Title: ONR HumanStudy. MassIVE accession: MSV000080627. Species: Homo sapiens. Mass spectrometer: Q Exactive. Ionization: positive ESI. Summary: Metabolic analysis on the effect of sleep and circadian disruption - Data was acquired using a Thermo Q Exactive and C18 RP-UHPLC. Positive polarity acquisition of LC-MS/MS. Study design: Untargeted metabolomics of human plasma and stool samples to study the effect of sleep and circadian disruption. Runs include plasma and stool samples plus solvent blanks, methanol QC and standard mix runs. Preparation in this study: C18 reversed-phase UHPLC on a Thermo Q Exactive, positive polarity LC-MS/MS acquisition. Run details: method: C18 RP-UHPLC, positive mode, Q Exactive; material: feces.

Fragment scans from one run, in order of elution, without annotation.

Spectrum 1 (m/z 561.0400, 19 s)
+++ above 25% of base peak: 198.985 / 240.995 / 283.006 / 301.016 / 463.069 | ++ 5-25%: 85.028 / 228.996 / 259.005 / 302.019 / 343.028

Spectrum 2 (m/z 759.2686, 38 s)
+++ above 25% of base peak: 369.115 / 413.141 | ++ 5-25%: 91.058 / 167.057 / 299.064 / 414.147 | + below 5%: 251.092 / 278.707 / 294.832

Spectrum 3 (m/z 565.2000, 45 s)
+++ above 25% of base peak: 188.071 / 205.097 / 303.085 | ++ 5-25%: 146.062 / 189.077 / 205.051 / 383.101 / 565.200 | + below 5%: 123.045 / 403.143

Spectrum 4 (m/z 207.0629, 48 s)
+++ above 25% of base peak: 84.960 / 143.997 / 184.969 / 203.938 / 207.066 | ++ 5-25%: 102.971 / 149.061 / 174.986 / 184.923 / 185.929

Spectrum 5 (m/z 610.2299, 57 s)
+++ above 25% of base peak: 159.076 / 176.103 / 303.085 | ++ 5-25%: 91.058 / 123.046 / 139.041 / 151.039 / 239.098 / 304.088 / 355.077

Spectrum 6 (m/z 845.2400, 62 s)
+++ above 25% of base peak: 123.044 / 139.039 / 165.055 / 291.085 | ++ 5-25%: 140.044 / 147.044 / 273.080 / 292.094 | + below 5%: 207.068 / 291.056

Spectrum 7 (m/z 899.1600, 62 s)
+++ above 25% of base peak: 123.045 / 264.983 / 324.999 / 343.997 / 345.003 | ++ 5-25%: 139.040 / 210.971 / 252.984 / 294.992 / 477.056

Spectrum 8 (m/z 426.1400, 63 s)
+++ above 25% of base peak: 123.044 / 124.047 / 139.039 / 140.042 / 141.044 / 293.091 | ++ 5-25%: 147.044 / 165.055 / 166.058 / 292.089

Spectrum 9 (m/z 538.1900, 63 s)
+++ above 25% of base peak: 151.039 / 303.085 | ++ 5-25%: 123.045 / 139.041 / 167.072 / 303.054 / 304.089 | + below 5%: 163.040 / 165.056 / 181.051

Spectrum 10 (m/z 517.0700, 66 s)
+++ above 25% of base peak: 343.997 / 345.003 | ++ 5-25%: 210.969 / 252.979 / 264.979 / 265.986 / 266.994 / 325.000 / 362.008 / 363.014

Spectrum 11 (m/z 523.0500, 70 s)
+++ above 25% of base peak: 303.085 | ++ 5-25%: 123.044 / 139.039 / 151.039 / 252.979 / 264.979 / 304.089 / 325.000 / 345.006 | + below 5%: 181.050

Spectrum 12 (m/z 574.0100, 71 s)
+++ above 25% of base peak: 123.046 / 139.039 / 290.934 / 308.946 / 343.998 | ++ 5-25%: 137.061 / 139.031 / 242.938 / 292.956 / 345.007

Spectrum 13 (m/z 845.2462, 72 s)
+++ above 25% of base peak: 123.044 / 139.039 / 291.085 | ++ 5-25%: 140.042 / 147.044 / 165.054 / 292.089 | + below 5%: 151.041 / 273.079 / 291.055

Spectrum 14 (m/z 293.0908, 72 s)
+++ above 25% of base peak: 123.044 / 124.047 / 139.039 / 140.042 | ++ 5-25%: 141.044 / 147.044 / 148.047 / 165.055 / 166.058 / 208.069

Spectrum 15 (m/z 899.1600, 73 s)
+++ above 25% of base peak: 252.978 / 264.979 / 325.000 / 343.997 / 345.003 | ++ 5-25%: 123.045 / 139.041 / 210.972 / 294.994 / 363.021

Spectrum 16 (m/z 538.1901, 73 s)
+++ above 25% of base peak: 303.085 | ++ 5-25%: 123.044 / 139.039 / 151.039 / 304.088 | + below 5%: 147.046 / 165.055 / 181.052 / 285.079 / 303.037

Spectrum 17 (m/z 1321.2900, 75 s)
+++ above 25% of base peak: 139.041 / 264.983 / 291.085 / 324.999 / 343.997 / 345.005 | ++ 5-25%: 123.045 / 252.982 / 476.044 / 477.053

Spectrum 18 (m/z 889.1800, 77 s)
+++ above 25% of base peak: 123.044 / 139.039 / 291.086 | ++ 5-25%: 97.029 / 163.041 / 165.056 / 315.047 / 377.016 / 467.048 / 467.162

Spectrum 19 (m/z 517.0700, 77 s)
+++ above 25% of base peak: 343.997 / 345.003 | ++ 5-25%: 210.969 / 252.979 / 264.979 / 265.986 / 266.994 / 325.000 / 362.008 / 363.015

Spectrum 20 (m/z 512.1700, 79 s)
+++ above 25% of base peak: 124.039 / 167.070 / 177.055 / 209.081 / 227.091 / 268.081 | ++ 5-25%: 106.029 / 149.060 / 168.073 / 228.094

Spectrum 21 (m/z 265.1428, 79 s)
+++ above 25% of base peak: 119.085 / 135.080 / 161.096 / 175.075 / 175.112 / 187.112 / 201.127 / 203.106 / 247.133 / 265.147

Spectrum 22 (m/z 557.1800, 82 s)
+++ above 25% of base peak: 557.183 | ++ 5-25%: 97.029 / 139.040 / 250.083 / 292.975 / 329.088 | + below 5%: 115.040 / 205.049

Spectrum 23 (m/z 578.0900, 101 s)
+++ above 25% of base peak: 184.073 / 185.081 / 234.990 / 256.002 / 257.010 / 298.012 / 311.020 / 400.045 / 401.051 / 419.063

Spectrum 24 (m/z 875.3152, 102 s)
+++ above 25% of base peak: 397.146 / 501.158 / 502.161 | ++ 5-25%: 185.081 / 398.149 | + below 5%: 235.097 / 501.090 / 503.171

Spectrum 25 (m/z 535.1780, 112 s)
+++ above 25% of base peak: 535.178 | ++ 5-25%: 70.066 / 85.029 / 86.097 / 116.072 / 123.045 / 167.072 / 205.050 / 227.093 / 299.063

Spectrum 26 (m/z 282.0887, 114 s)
+++ above 25% of base peak: 108.044 / 124.087 / 158.007 / 206.039 / 282.089 | ++ 5-25%: 92.049 / 125.091 / 205.047 / 207.042 / 265.142

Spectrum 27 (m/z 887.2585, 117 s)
+++ above 25% of base peak: 205.047 / 609.178 | ++ 5-25%: 137.061 / 267.088 / 471.189 / 610.181 | + below 5%: 181.050 / 435.173 / 610.104 / 611.196

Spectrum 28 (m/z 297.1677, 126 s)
+++ above 25% of base peak: 99.044 / 297.171 | ++ 5-25%: 70.065 / 71.049 / 95.050 / 109.065 / 127.112 / 137.023 / 137.060 / 181.050

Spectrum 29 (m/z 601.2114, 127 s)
+++ above 25% of base peak: 181.049 / 357.115 / 601.210 | ++ 5-25%: 84.082 / 151.039 / 169.049 / 199.063 / 205.047 / 213.074 / 225.076

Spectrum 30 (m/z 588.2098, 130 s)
+++ above 25% of base peak: 181.050 / 211.096 / 273.111 | ++ 5-25%: 124.039 / 137.060 / 149.060 / 167.070 / 181.088 / 182.053 / 229.143

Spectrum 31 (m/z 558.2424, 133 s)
+++ above 25% of base peak: 151.039 / 163.075 / 181.049 / 193.086 | ++ 5-25%: 137.060 / 151.075 / 169.049 / 181.088 / 189.091 / 207.102

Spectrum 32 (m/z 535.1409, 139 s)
+++ above 25% of base peak: 195.102 | ++ 5-25%: 85.028 / 107.050 / 127.039 / 145.086 / 163.077 / 167.070 / 192.039 / 196.105 / 535.142

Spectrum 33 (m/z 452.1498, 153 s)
+++ above 25% of base peak: 153.055 / 185.081 | ++ 5-25%: 124.039 / 167.070 / 186.084 / 268.081 / 316.130 | + below 5%: 125.060 / 154.061 / 317.133

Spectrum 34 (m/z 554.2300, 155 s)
+++ above 25% of base peak: 167.070 / 168.078 / 181.050 / 249.112 | ++ 5-25%: 153.055 / 169.081 / 181.086 / 187.075 / 193.086 / 250.115

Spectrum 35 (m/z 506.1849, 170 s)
+++ above 25% of base peak: 145.086 / 181.050 | ++ 5-25%: 71.049 / 89.060 / 127.077 / 131.049 / 137.060 / 146.089 / 163.075 / 281.103

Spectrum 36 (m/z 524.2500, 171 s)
+++ above 25% of base peak: 107.049 / 131.049 / 137.060 / 163.075 / 169.049 / 181.049 / 184.073 | ++ 5-25%: 207.102 / 221.117 / 327.159

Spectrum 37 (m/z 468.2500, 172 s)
+++ above 25% of base peak: 121.028 / 344.172 / 345.176 / 468.252 | ++ 5-25%: 110.071 / 122.032 / 139.039 / 156.077 / 285.159 / 343.165

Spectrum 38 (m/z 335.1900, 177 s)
+++ above 25% of base peak: 257.128 / 285.123 / 303.133 | ++ 5-25%: 221.079 / 229.134 / 243.113 / 258.131 / 286.126 / 304.136 | + below 5%: 99.044

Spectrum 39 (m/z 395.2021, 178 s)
+++ above 25% of base peak: 95.086 / 99.044 / 107.085 / 123.081 / 125.096 / 127.112 / 149.096 / 209.117 / 367.039 / 385.048

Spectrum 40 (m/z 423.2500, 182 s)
+++ above 25% of base peak: 95.049 / 99.044 / 107.086 / 109.066 / 123.044 / 123.080 / 125.096 / 151.077 / 167.072 / 181.050

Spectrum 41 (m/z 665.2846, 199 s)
+++ above 25% of base peak: 137.060 / 145.086 / 181.049 | ++ 5-25%: 71.049 / 127.075 / 131.072 / 146.091 / 151.077 / 175.077 / 331.160

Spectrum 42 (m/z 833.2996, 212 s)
+++ above 25% of base peak: 175.037 | ++ 5-25%: 176.040 / 205.047 / 453.152 | + below 5%: 81.034 / 83.050 / 95.050 / 167.073 / 175.016 / 207.068

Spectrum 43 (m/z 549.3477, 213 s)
+++ above 25% of base peak: 299.175 / 300.182 / 301.187 / 549.348 | ++ 5-25%: 424.260 / 425.266 / 426.274 | + below 5%: 123.079 / 167.069 / 302.191

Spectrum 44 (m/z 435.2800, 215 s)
+++ above 25% of base peak: 435.284 | ++ 5-25%: 95.086 / 99.044 / 109.065 / 125.098 / 149.098 / 167.070 / 181.049 / 183.102 / 209.084

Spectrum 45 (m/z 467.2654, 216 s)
+++ above 25% of base peak: 251.125 / 467.264 | ++ 5-25%: 99.044 / 123.043 / 125.096 / 233.116 / 252.128 / 265.141 / 293.136 / 309.166

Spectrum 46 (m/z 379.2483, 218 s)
+++ above 25% of base peak: 95.086 / 99.044 / 107.086 / 123.043 / 125.096 / 127.075 / 127.112 / 149.096 / 153.091 / 379.253

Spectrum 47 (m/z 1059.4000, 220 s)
+++ above 25% of base peak: 175.036 / 205.047 / 207.069 | ++ 5-25%: 81.034 / 163.077 / 181.051 / 218.057 / 232.072 / 415.140 / 429.159

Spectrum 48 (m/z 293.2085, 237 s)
+++ above 25% of base peak: 71.049 / 95.049 / 95.085 / 99.044 / 107.085 / 121.101 / 123.080 / 127.112 / 147.117 / 209.118

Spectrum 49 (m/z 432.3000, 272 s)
+++ above 25% of base peak: 133.065 / 134.068 | ++ 5-25%: 83.049 / 88.039 / 99.044 / 134.045 / 217.084 | + below 5%: 70.029 / 81.070 / 107.086

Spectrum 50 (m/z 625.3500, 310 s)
+++ above 25% of base peak: 81.070 / 93.070 / 95.085 / 97.101 / 99.044 / 107.085 / 109.101 / 125.096 / 227.131 / 625.350

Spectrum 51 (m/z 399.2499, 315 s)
+++ above 25% of base peak: 55.055 / 57.070 / 83.086 / 101.096 / 184.073 / 199.073 / 264.268 / 299.161 | ++ 5-25%: 109.101 / 143.010

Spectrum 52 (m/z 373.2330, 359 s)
+++ above 25% of base peak: 90.977 / 327.227 | ++ 5-25%: 328.236 / 373.238 | + below 5%: 89.060 / 151.114 / 165.089 / 362.972

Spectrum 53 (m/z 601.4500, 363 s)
+++ above 25% of base peak: 317.171 / 345.202 / 601.444 | ++ 5-25%: 90.977 / 177.090 / 317.137 / 318.180 / 319.190 / 346.212 | + below 5%: 319.155

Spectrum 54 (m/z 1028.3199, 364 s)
+++ above 25% of base peak: 237.079 / 238.080 | ++ 5-25%: 237.057 / 239.080 | + below 5%: 91.058 / 181.072 / 223.067 / 311.101

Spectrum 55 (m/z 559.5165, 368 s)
+++ above 25% of base peak: 559.516 | ++ 5-25%: 82.945 / 90.977 / 508.953 | + below 5%: 158.965 / 224.120 / 283.904 / 310.134 / 312.905 / 529.107

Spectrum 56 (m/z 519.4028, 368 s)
+++ above 25% of base peak: 235.130 / 519.402 | ++ 5-25%: 80.949 / 89.060 / 90.977 / 158.965 / 236.137 | + below 5%: 69.086 / 169.893 / 315.195

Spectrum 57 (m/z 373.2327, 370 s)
+++ above 25% of base peak: 90.977 / 327.226 | ++ 5-25%: 328.231 | + below 5%: 120.860 / 142.876 / 158.966 / 170.967 / 211.838 / 329.249 / 340.146

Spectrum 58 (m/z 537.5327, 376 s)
+++ above 25% of base peak: 281.299 / 282.283 / 283.286 | ++ 5-25%: 89.060 / 90.977 / 299.308 / 300.310 / 471.352 / 497.286 / 498.293

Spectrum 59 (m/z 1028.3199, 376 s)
+++ above 25% of base peak: 237.079 / 238.080 | ++ 5-25%: 239.081 | + below 5%: 91.058 / 181.074 / 223.066 / 311.103

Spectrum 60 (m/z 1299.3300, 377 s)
+++ above 25% of base peak: 73.047 / 91.057 / 355.070 / 357.068 | ++ 5-25%: 167.057 / 299.061 / 300.066 / 356.070 / 359.034 / 361.027

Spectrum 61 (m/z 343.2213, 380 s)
+++ above 25% of base peak: 90.977 / 107.967 / 343.221 | ++ 5-25%: 89.060 / 133.087 / 163.077 / 299.198 / 302.354 / 327.205 | + below 5%: 134.013

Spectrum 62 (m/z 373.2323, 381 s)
+++ above 25% of base peak: 90.977 / 327.226 | ++ 5-25%: 328.230 / 373.238 | + below 5%: 69.016 / 85.111 / 158.965 / 170.966 / 233.826

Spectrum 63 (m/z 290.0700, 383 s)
+++ above 25% of base peak: 267.058 / 269.057 | ++ 5-25%: 89.060 / 125.999 / 163.019 / 265.046 / 268.064 / 273.222 | + below 5%: 150.994 / 166.971

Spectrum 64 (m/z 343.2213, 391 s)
+++ above 25% of base peak: 107.967 / 343.221 | ++ 5-25%: 89.060 / 90.978 / 133.088 / 299.200 | + below 5%: 62.983 / 227.949 / 238.154 / 299.166

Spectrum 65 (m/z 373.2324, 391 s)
+++ above 25% of base peak: 90.977 / 327.226 / 373.237 | ++ 5-25%: 328.230 | + below 5%: 62.983 / 103.076 / 170.965 / 238.954 / 279.209 / 297.161

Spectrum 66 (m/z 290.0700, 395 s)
+++ above 25% of base peak: 267.059 / 269.060 | ++ 5-25%: 150.994 / 166.973 / 222.004 / 265.046 / 268.065 | + below 5%: 71.086 / 85.065 / 173.795

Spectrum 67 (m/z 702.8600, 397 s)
+++ above 25% of base peak: 90.977 / 158.964 / 226.951 | ++ 5-25%: 226.931 / 294.942 / 362.929 | + below 5%: 59.050 / 85.102 / 159.968 / 268.302

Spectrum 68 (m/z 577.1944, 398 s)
+++ above 25% of base peak: 90.977 / 327.227 / 373.233 | ++ 5-25%: 73.029 / 158.966 / 330.915 / 374.242 / 444.128

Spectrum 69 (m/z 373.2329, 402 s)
+++ above 25% of base peak: 90.977 / 327.226 | ++ 5-25%: 328.230 / 373.235 | + below 5%: 62.982 / 89.060 / 170.965 / 225.209

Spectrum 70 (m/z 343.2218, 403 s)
+++ above 25% of base peak: 343.221 | ++ 5-25%: 89.060 / 90.977 / 107.968 / 133.087 / 299.200 | + below 5%: 105.035 / 180.782 / 204.982 / 249.046

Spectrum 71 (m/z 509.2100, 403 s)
+++ above 25% of base peak: 90.977 / 327.226 / 373.232 | ++ 5-25%: 89.060 / 328.235 / 374.244 / 469.386 | + below 5%: 57.071 / 170.965 / 204.010

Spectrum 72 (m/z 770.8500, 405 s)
+++ above 25% of base peak: 90.977 / 158.964 / 226.951 | ++ 5-25%: 294.941 / 338.297 / 362.931 | + below 5%: 178.152 / 225.946 / 333.816 / 452.060

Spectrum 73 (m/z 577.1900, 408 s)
+++ above 25% of base peak: 90.977 / 327.226 / 373.233 | ++ 5-25%: 116.122 / 328.233 / 346.408 / 374.238 / 402.410 / 441.233 / 452.909

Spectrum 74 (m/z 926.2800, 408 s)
+++ above 25% of base peak: 91.057 / 167.058 / 225.046 / 240.099 / 241.095 / 299.066 | ++ 5-25%: 73.048 / 227.043 / 300.064 / 355.075

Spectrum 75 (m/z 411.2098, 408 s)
+++ above 25% of base peak: 90.977 / 107.968 / 343.222 | ++ 5-25%: 69.045 / 83.117 / 277.855 / 303.194 / 307.138 / 325.216 / 344.230

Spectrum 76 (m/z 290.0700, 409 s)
+++ above 25% of base peak: 267.059 / 269.060 | ++ 5-25%: 125.998 / 163.020 / 265.046 / 268.063

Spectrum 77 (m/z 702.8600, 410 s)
+++ above 25% of base peak: 90.977 / 158.966 / 226.951 | ++ 5-25%: 294.943 / 362.932 | + below 5%: 64.978 / 146.033 / 204.237 / 430.922 / 484.995

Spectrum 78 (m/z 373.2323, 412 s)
+++ above 25% of base peak: 90.976 / 327.226 / 328.230 | + below 5%: 62.983 / 97.049 / 162.028 / 170.966 / 272.786 / 328.197

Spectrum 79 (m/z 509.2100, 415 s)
+++ above 25% of base peak: 90.977 / 254.251 / 282.282 / 327.226 / 373.232 | ++ 5-25%: 89.061 / 193.918 / 253.267 / 328.235 / 374.242

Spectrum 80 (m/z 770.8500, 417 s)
+++ above 25% of base peak: 90.977 / 158.964 / 226.951 | ++ 5-25%: 294.942 / 362.932 | + below 5%: 113.921 / 296.835 / 417.768 / 438.023

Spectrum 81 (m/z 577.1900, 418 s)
+++ above 25% of base peak: 90.977 / 327.226 / 373.232 | ++ 5-25%: 170.965 / 328.234 / 374.243 | + below 5%: 62.037 / 126.132 / 407.858

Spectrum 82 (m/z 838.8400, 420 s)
+++ above 25% of base peak: 90.977 / 158.964 / 226.951 | ++ 5-25%: 73.029 / 294.942 / 362.927 / 403.466 / 687.079 | + below 5%: 59.050 / 226.918

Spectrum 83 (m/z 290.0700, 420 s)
+++ above 25% of base peak: 267.059 / 269.061 | ++ 5-25%: 57.071 / 125.999 / 166.972 / 181.952 / 265.046 / 268.060 | + below 5%: 224.761

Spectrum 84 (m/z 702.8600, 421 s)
+++ above 25% of base peak: 90.977 / 158.964 / 226.951 | ++ 5-25%: 294.938 / 362.931 | + below 5%: 226.931 / 264.969

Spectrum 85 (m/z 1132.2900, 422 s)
+++ above 25% of base peak: 73.048 / 91.057 / 167.058 / 285.013 / 299.066 / 355.076 / 356.076 / 359.033 | ++ 5-25%: 286.014 / 1108.377

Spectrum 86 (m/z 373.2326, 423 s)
+++ above 25% of base peak: 90.977 / 327.226 | ++ 5-25%: 327.192 / 328.229 / 373.237 | + below 5%: 62.982 / 170.965 / 195.913 / 313.821

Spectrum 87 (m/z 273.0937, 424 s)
+++ above 25% of base peak: 273.094 | ++ 5-25%: 150.103 | + below 5%: 62.982 / 88.077 / 90.977 / 111.081 / 118.973 / 201.166 / 203.145 / 233.079

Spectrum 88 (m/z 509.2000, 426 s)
+++ above 25% of base peak: 90.976 / 327.226 / 328.231 / 373.232 | ++ 5-25%: 89.060 / 133.087 / 163.955 / 170.966 / 374.243 | + below 5%: 220.887

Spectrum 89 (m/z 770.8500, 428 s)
+++ above 25% of base peak: 90.977 / 158.964 / 226.951 | ++ 5-25%: 226.931 / 294.943 / 362.933 | + below 5%: 227.957 / 376.839 / 426.827 / 698.805

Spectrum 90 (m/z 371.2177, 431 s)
+++ above 25% of base peak: 90.977 / 327.226 | ++ 5-25%: 103.076 / 325.217 | + below 5%: 56.006 / 59.061 / 78.009 / 89.061 / 105.910 / 147.154

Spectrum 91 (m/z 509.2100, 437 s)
+++ above 25% of base peak: 90.977 / 327.226 / 373.233 | ++ 5-25%: 89.060 / 158.965 / 328.236 / 374.242 | + below 5%: 170.966 / 177.115 / 272.068

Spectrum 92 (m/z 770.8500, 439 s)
+++ above 25% of base peak: 90.977 / 158.964 / 226.951 | ++ 5-25%: 294.942 / 362.931 | + below 5%: 67.949 / 226.931 / 227.958 / 294.914 / 366.808

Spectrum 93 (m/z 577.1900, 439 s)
+++ above 25% of base peak: 90.977 / 327.226 / 373.232 | ++ 5-25%: 89.060 / 158.966 / 328.231 / 371.041 / 374.242 / 441.223 | + below 5%: 78.914

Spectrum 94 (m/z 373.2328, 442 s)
+++ above 25% of base peak: 90.977 / 327.226 / 328.230 | ++ 5-25%: 373.237 | + below 5%: 158.966 / 170.966 / 272.832 / 275.832 / 291.720

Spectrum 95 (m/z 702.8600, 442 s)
+++ above 25% of base peak: 90.977 / 158.964 / 226.951 | ++ 5-25%: 294.938 | + below 5%: 226.931 / 227.957 / 362.931

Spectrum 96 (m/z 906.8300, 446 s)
+++ above 25% of base peak: 90.977 / 158.964 / 226.951 / 283.267 | ++ 5-25%: 294.943 / 311.299 / 362.930 / 894.014 | + below 5%: 130.936 / 569.596

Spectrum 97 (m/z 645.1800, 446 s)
+++ above 25% of base peak: 90.977 / 327.226 / 373.233 | ++ 5-25%: 59.050 / 158.967 / 226.955 / 328.235 / 374.237 / 491.967 / 515.356

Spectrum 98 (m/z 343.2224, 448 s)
+++ above 25% of base peak: 343.222 | ++ 5-25%: 89.060 / 90.977 / 107.968 / 133.087 / 299.200 | + below 5%: 84.087 / 100.867

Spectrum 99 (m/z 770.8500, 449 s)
+++ above 25% of base peak: 90.977 / 158.964 / 226.951 | ++ 5-25%: 226.931 / 294.943 / 362.932 | + below 5%: 118.150 / 197.002 / 227.958 / 327.235

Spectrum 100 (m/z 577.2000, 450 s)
+++ above 25% of base peak: 90.977 / 327.227 / 328.235 / 373.232 / 374.243 | ++ 5-25%: 73.029 / 102.122 / 158.966 / 238.955 / 319.678

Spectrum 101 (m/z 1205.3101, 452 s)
+++ above 25% of base peak: 73.048 / 91.057 / 285.013 / 299.066 / 355.070 / 359.034 | ++ 5-25%: 59.061 / 167.057 / 239.097 / 356.076

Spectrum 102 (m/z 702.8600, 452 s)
+++ above 25% of base peak: 90.977 / 158.964 / 226.951 | ++ 5-25%: 226.931 / 294.938 / 362.931 | + below 5%: 227.957 / 456.560 / 687.850

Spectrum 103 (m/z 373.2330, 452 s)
+++ above 25% of base peak: 90.977 / 327.226 | ++ 5-25%: 158.965 / 328.236 / 373.237 | + below 5%: 170.965 / 283.266

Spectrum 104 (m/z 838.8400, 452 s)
+++ above 25% of base peak: 90.977 / 158.964 / 226.951 | ++ 5-25%: 59.050 / 294.942 / 430.921 | + below 5%: 71.086 / 73.029 / 362.933 / 526.552

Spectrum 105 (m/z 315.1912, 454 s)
+++ above 25% of base peak: 80.949 / 315.191 | ++ 5-25%: 90.977 / 96.074 / 135.081

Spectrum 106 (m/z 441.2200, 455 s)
+++ above 25% of base peak: 90.977 / 327.226 / 373.232 | ++ 5-25%: 59.061 / 158.966 / 328.236 / 374.242 | + below 5%: 73.029 / 133.088 / 271.157

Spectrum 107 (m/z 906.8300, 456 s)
+++ above 25% of base peak: 90.977 / 158.964 / 226.951 | ++ 5-25%: 91.058 / 283.266 / 294.941 / 311.296 / 362.929

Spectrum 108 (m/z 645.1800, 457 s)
+++ above 25% of base peak: 90.977 / 327.227 / 328.234 / 373.232 | ++ 5-25%: 98.985 / 205.803 / 226.953 / 335.970 / 374.240

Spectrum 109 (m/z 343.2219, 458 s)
+++ above 25% of base peak: 343.222 | ++ 5-25%: 80.948 / 89.061 / 90.977 / 107.968 / 133.087 / 163.078 / 299.168 / 299.199 | + below 5%: 105.034

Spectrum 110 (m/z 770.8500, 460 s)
+++ above 25% of base peak: 90.977 / 158.964 / 226.951 | ++ 5-25%: 184.076 / 294.938 / 362.926 | + below 5%: 80.949 / 227.959 / 430.920
